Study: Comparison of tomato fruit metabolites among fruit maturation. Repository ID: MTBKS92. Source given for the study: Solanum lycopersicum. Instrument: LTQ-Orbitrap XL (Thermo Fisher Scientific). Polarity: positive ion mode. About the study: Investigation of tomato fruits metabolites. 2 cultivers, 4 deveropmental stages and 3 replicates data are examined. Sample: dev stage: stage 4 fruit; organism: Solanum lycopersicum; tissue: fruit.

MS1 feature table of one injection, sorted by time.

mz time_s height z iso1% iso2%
344.121 550 8.3e4 - - -
183.031 550 7.6e4 - - -
335.134 550 6.1e4 - - -
182.081 550 5.4e4 - - -
372.165 552 1.3e5 1 16 -
380.019 552 1.0e5 - - -
349.089 552 1.0e5 - - -
210.160 552 7.2e4 - - -
344.124 553 1.0e5 - - -
381.026 553 8.0e4 - - -
670.234 553 8.0e4 - - -
327.107 553 6.7e4 - - -
371.072 553 5.6e4 - - -
370.150 553 5.1e4 - - -
327.464 553 4.6e4 - - -
458.202 553 4.3e4 - - -
411.060 553 4.3e4 - - -
397.071 555 6.4e4 - - -
147.044 556 1.8e5 - - -
506.187 556 1.4e5 1 23 -
688.281 556 9.0e4 1 28 -
486.254 556 5.7e4 - - -
427.032 556 5.2e4 - - -
411.186 558 4.1e4 - - -
424.254 559 5.6e4 - - -
493.155 561 1.9e5 1 24 -
165.091 561 7.6e4 - - -
213.076 561 7.4e4 - - -
367.136 561 6.1e4 - - -
304.085 561 4.1e4 - - -
345.154 562 3.4e5 1 20 -
103.112 562 3.2e5 - - -
480.171 562 2.9e5 1 22 -
390.212 562 1.4e5 1 15 -
309.133 562 9.2e4 1 22 -
450.160 562 7.8e4 - - -
137.060 562 6.3e4 - - -
513.254 562 6.0e4 1 23 -
472.145 562 5.8e4 - - -
325.113 562 4.8e4 - - -
398.066 562 3.9e4 - - -
403.196 566 7.6e4 - - -
364.124 566 4.9e4 - - -
223.133 566 4.2e4 - - -
231.113 568 1.1e5 1 14 -
241.107 568 5.7e4 - - -
327.475 568 4.3e4 - - -
420.186 569 2.3e5 1 14 -
173.081 569 1.2e5 - - -
255.159 569 1.1e5 1 17 -
291.180 569 8.2e4 - - -
155.070 569 5.4e4 - - -
288.180 569 5.3e4 - - -
362.145 571 3.8e5 1 16 -
568.296 571 2.1e5 1 27 -
792.292 571 1.4e5 1 42 -
355.102 571 1.0e5 1 19 -
183.065 571 8.0e4 - - -
273.170 571 6.0e4 - - -
306.118 571 4.2e4 - - -
327.471 571 4.0e4 - - -
237.148 573 7.3e4 - - -
195.088 575 3.6e5 - - -
153.127 575 1.6e5 1 10 -
534.182 575 9.7e4 1 20 -
526.159 575 5.9e4 - - -
876.277 575 5.3e4 - - -
164.042 575 5.3e4 - - -
333.191 575 5.2e4 - - -
413.141 577 1.6e5 1 16 -
539.161 577 1.2e5 1 26 -
351.201 577 8.7e4 - - -
171.138 577 8.4e4 - - -
427.055 577 5.0e4 - - -
327.480 577 4.5e4 - - -
211.542 577 4.0e4 - - -
442.019 577 4.0e4 - - -
494.223 579 4.3e4 - - -
435.222 579 3.9e4 - - -
360.129 581 3.0e5 1 19 -
685.197 581 1.3e5 1 34 -
648.250 581 7.1e4 - - -
702.224 581 6.4e4 1 39 -
443.027 581 5.5e4 - - -
172.175 581 5.4e4 - - -
365.084 581 5.2e4 - - -
396.014 581 4.4e4 - - -
718.201 582 4.1e4 - - -
378.176 584 1.1e5 - - -
199.096 584 9.7e4 - - -
379.136 584 6.5e4 - - -
522.182 586 1.4e5 1 22 -
199.145 586 5.2e4 - - -
410.102 588 6.1e4 - - -
436.181 589 9.7e4 1 29 -
251.149 589 9.2e4 - - -
450.197 589 4.3e4 - - -
257.102 589 4.0e4 - - -
129.055 591 7.3e4 - - -
398.202 593 1.1e5 - - -
177.055 593 5.5e4 - - -
291.180 593 5.4e4 - - -
137.060 593 4.8e4 - - -
235.175 593 4.3e4 - - -
197.081 595 2.8e5 1 11 -
374.145 595 1.9e5 - - -
359.134 595 1.9e5 1 13 -
195.065 595 1.4e5 - - -
734.287 595 7.5e4 1 44 -
413.053 595 6.3e4 - - -
381.116 595 6.1e4 - - -
412.045 595 4.6e4 - - -
179.070 596 1.3e5 - - -
404.191 596 9.4e4 1 24 -
214.107 596 7.5e4 - - -
235.176 596 6.4e4 - - -
323.113 596 5.8e4 - - -
352.233 596 5.1e4 - - -
376.170 596 4.3e4 - - -
327.466 596 4.3e4 - - -
391.160 598 4.7e4 - - -
235.186 598 4.2e4 - - -
127.112 598 3.9e4 - - -
289.164 600 5.9e4 - - -
530.281 602 1.2e5 1 17 -
307.092 602 4.7e4 - - -
404.119 602 4.1e4 - - -
513.254 602 3.9e4 - - -
516.229 604 2.6e5 1 22 -
165.055 604 1.3e5 - - -
327.107 604 1.2e5 1 17 -
492.226 604 7.7e4 1 34 -
344.134 604 6.8e4 - - -
806.308 604 5.4e4 1 52 -
324.202 604 4.9e4 - - -
318.227 604 4.5e4 - - -
388.160 606 8.7e4 1 16 -
478.228 606 5.9e4 - - -
191.070 607 7.2e4 - - -
369.191 609 7.1e4 - - -
566.281 611 2.5e5 1 26 -
189.127 611 9.5e4 - - -
366.177 613 1.7e5 1 12 -
406.164 613 7.1e4 - - -
351.201 614 1.3e5 1 14 -
494.223 614 8.7e4 1 22 -
390.176 614 5.0e4 - - -
153.127 616 1.5e5 - - -
333.191 616 7.7e4 1 23 -
171.138 616 7.2e4 - - -
510.182 616 4.6e4 - - -
392.155 619 6.6e4 - - -
536.197 619 4.9e4 - - -
353.087 619 4.1e4 - - -
181.050 621 5.2e4 - - -
209.117 622 3.4e5 1 16 -
455.027 622 7.8e4 - - -
632.176 626 1.2e5 1 21 -
486.254 626 7.0e4 - - -
454.019 626 6.9e4 - - -
392.191 626 6.1e4 - - -
199.148 626 5.8e4 - - -
419.073 626 5.1e4 - - -
439.055 626 4.1e4 - - -
372.129 627 3.0e5 1 14 -
377.084 627 6.4e4 1 25 -
726.224 627 5.2e4 - - -
566.281 629 2.9e5 1 29 -
387.201 629 2.7e5 1 21 -
225.148 629 8.6e4 - - -
355.092 629 6.8e4 - - -
355.111 629 6.5e4 - - -
207.138 629 6.4e4 - - -
346.186 632 8.6e4 - - -
218.102 632 5.0e4 - - -
1014.366 635 1.0e5 1 42 -
193.086 635 5.5e4 - - -
552.229 637 6.0e4 - - -
792.292 637 5.5e4 1 37 -
438.233 637 4.8e4 - - -
508.202 639 2.3e5 1 24 -
806.308 639 1.9e5 1 43 -
321.154 639 9.5e4 - - -
338.181 640 1.2e5 - - -
360.129 640 9.3e4 - - -
404.264 640 4.3e4 - - -
323.160 642 2.3e5 1 20 -
675.261 642 4.7e4 - - -
435.222 642 4.0e4 - - -
866.350 644 1.1e5 1 27 -
340.160 644 8.6e4 - - -
159.102 644 7.1e4 - - -
276.180 644 6.4e4 - - -
362.217 644 5.8e4 - - -
368.228 644 5.6e4 - - -
199.145 644 4.9e4 - - -
351.201 644 4.7e4 - - -
434.202 644 4.2e4 - - -
470.260 644 4.1e4 - - -
852.313 645 2.0e5 1 39 -
522.218 645 1.8e5 1 21 -
568.296 645 6.0e4 - - -
327.460 647 5.1e4 - - -
295.102 649 1.2e5 - - -
231.113 649 4.4e4 - - -
522.182 650 4.3e4 - - -
335.134 652 8.8e4 - - -
822.303 652 6.9e4 1 32 -
457.112 652 6.7e4 - - -
370.171 654 1.4e5 1 14 -
353.144 654 6.5e4 - - -
209.117 655 1.2e5 - - -
406.207 655 1.2e5 1 18 -
904.265 655 4.2e4 1 37 -
478.222 657 7.2e4 - - -
343.175 657 4.1e4 - - -
382.207 658 9.2e4 - - -
157.086 660 1.6e5 - - -
207.138 660 1.3e5 1 15 -
337.149 660 9.4e4 - - -
225.148 660 6.2e4 - - -
359.131 660 5.8e4 - - -
245.186 660 5.5e4 - - -
391.068 660 5.5e4 - - -
390.061 660 4.1e4 - - -
369.191 661 6.4e4 - - -
531.244 663 3.9e4 - - -
406.171 664 1.1e5 - - -
471.243 664 9.4e4 - - -
488.270 664 8.7e4 - - -
380.191 664 5.5e4 - - -
309.191 664 4.2e4 - - -
374.144 666 2.5e5 1 19 -
322.168 666 4.0e4 - - -
207.065 670 1.2e5 - - -
235.177 670 6.5e4 - - -
432.186 670 6.2e4 - - -
235.175 670 5.4e4 - - -
241.143 670 4.5e4 - - -
788.282 670 3.9e4 - - -
387.128 672 1.1e5 - - -
346.222 672 6.6e4 - - -
271.154 672 5.1e4 - - -
283.154 672 5.1e4 - - -
269.138 672 4.6e4 - - -
518.223 672 4.1e4 - - -
282.021 673 2.7e5 1 9 87
197.081 673 2.4e5 1 11 -
104.071 673 1.0e5 - - -
159.029 673 1.0e5 - - -
179.070 673 1.0e5 - - -
142.086 673 8.7e4 - - -
251.175 673 8.5e4 - - -
188.092 673 8.4e4 - - -
318.191 673 8.3e4 - - -
120.081 673 8.0e4 - - -
286.015 673 7.0e4 - - -
273.133 673 7.0e4 - - -
257.138 673 6.4e4 - - -
409.110 673 6.0e4 - - -
202.107 673 5.0e4 - - -
301.165 673 4.7e4 - - -
194.118 673 4.6e4 - - -
229.107 673 4.4e4 - - -
315.180 673 4.3e4 - - -
249.160 673 4.3e4 - - -
255.123 673 4.2e4 - - -
241.107 673 4.1e4 - - -
207.149 673 4.0e4 - - -
476.176 673 4.0e4 - - -
276.217 675 1.4e5 - - -
125.023 675 9.0e4 - - -
199.150 675 5.9e4 - - -
290.160 675 5.7e4 - - -
137.096 675 4.9e4 - - -
199.152 676 4.4e4 - - -
327.479 676 4.4e4 - - -
190.107 677 4.8e4 - - -
390.212 677 4.1e4 - - -
362.181 679 2.2e5 1 16 -
222.112 679 7.3e4 - - -
108.044 679 5.1e4 - - -
136.076 679 4.0e4 - - -
435.128 680 2.9e5 1 20 -
285.133 680 9.2e4 - - -
240.123 680 4.6e4 - - -
348.202 680 4.0e4 - - -
702.282 683 2.2e5 1 30 -
172.097 683 8.5e4 - - -
626.229 683 6.4e4 - - -
140.071 683 5.8e4 - - -
445.182 683 5.1e4 - - -
180.066 684 2.7e5 - - -
256.097 684 4.8e4 - - -
287.149 684 4.7e4 - - -
199.148 685 5.7e4 - - -
145.047 685 5.6e4 - - -
228.102 685 4.2e4 - - -
341.196 685 4.1e4 - - -
556.148 687 1.9e5 1 23 -
398.166 687 7.0e4 - - -
137.060 687 5.9e4 - - -
378.025 687 5.5e4 - - -
145.053 687 5.1e4 - - -
561.160 687 4.0e4 - - -
195.065 688 3.8e5 1 12 -
123.055 688 1.9e5 - - -
177.055 688 9.2e4 - - -
130.086 688 5.4e4 - - -
568.296 688 4.4e4 - - -
151.112 689 2.8e5 1 11 -
357.118 689 1.8e5 - - -
384.223 689 9.4e4 - - -
154.086 689 7.3e4 - - -
349.186 689 4.5e4 - - -
459.128 689 4.4e4 - - -
272.092 689 4.2e4 - - -
320.207 689 4.0e4 - - -
160.141 691 2.7e5 2 23 -
822.303 691 1.7e5 1 40 -
187.133 691 1.5e5 - - -
367.196 691 1.5e5 1 22 -
129.139 691 9.4e4 - - -
389.155 692 8.6e4 - - -
205.143 692 6.9e4 - - -
396.186 692 4.5e4 - - -
189.731 692 3.9e4 - - -
476.140 693 2.2e5 1 18 -
210.076 693 7.9e4 - - -
325.092 693 5.0e4 - - -
125.060 693 4.3e4 - - -
389.217 695 1.2e5 - - -
610.234 695 6.9e4 - - -
209.154 695 6.9e4 - - -
534.182 696 6.7e4 - - -
506.187 699 6.7e4 - - -
905.256 700 1.4e5 1 29 -
432.259 700 1.2e5 1 26 -
274.201 700 1.1e5 - - -
202.090 700 9.8e4 - - -
178.175 702 2.8e5 2 18 -
355.102 702 2.4e5 1 17 -
372.129 702 2.1e5 1 20 -
169.662 702 1.4e5 2 20 -
369.191 702 1.3e5 - - -
355.343 702 1.3e5 - - -
704.297 702 8.9e4 - - -
163.039 702 8.9e4 - - -
133.050 703 1.2e5 - - -
280.995 703 7.9e4 - - -
279.988 703 5.7e4 - - -
378.044 703 4.4e4 - - -
173.081 703 4.2e4 - - -
227.128 705 3.2e5 1 13 -
124.039 705 1.3e5 - - -
389.181 705 1.0e5 - - -
359.170 705 7.1e4 - - -
188.071 705 6.9e4 - - -
199.152 705 6.6e4 - - -
215.091 705 6.2e4 - - -
295.102 705 6.2e4 - - -
187.123 705 5.9e4 - - -
262.107 705 4.0e4 - - -
434.238 706 5.2e4 - - -
327.486 706 4.8e4 - - -
340.160 708 8.4e4 - - -
420.223 708 7.7e4 - - -
498.197 708 4.2e4 - - -
392.191 710 3.0e5 1 19 -
213.112 710 1.6e5 - - -
341.138 710 8.2e4 - - -
354.176 710 7.9e4 - - -
283.118 710 4.7e4 - - -
586.234 710 4.4e4 - - -
337.149 710 4.1e4 - - -
319.139 710 3.9e4 - - -
435.128 711 3.7e5 1 24 -
597.181 711 2.0e5 - - -
556.239 711 1.3e5 1 31 -
273.076 711 1.2e5 - - -
376.197 711 4.0e4 - - -
404.228 716 3.4e5 1 19 -
225.148 716 3.4e5 1 14 -
189.127 716 2.6e5 1 14 -
688.302 716 1.4e5 1 24 -
491.212 716 7.2e4 - - -
145.047 716 7.1e4 - - -
199.154 716 5.3e4 - - -
382.207 717 8.5e4 - - -
147.054 717 5.1e4 - - -
378.025 717 4.6e4 - - -
232.191 719 9.1e4 - - -
248.113 719 8.6e4 - - -
227.091 719 6.0e4 - - -
205.090 719 5.4e4 - - -
161.117 719 4.9e4 - - -
218.081 720 1.9e5 - - -
171.065 720 9.5e4 - - -
231.086 720 5.4e4 - - -
610.234 720 5.0e4 - - -
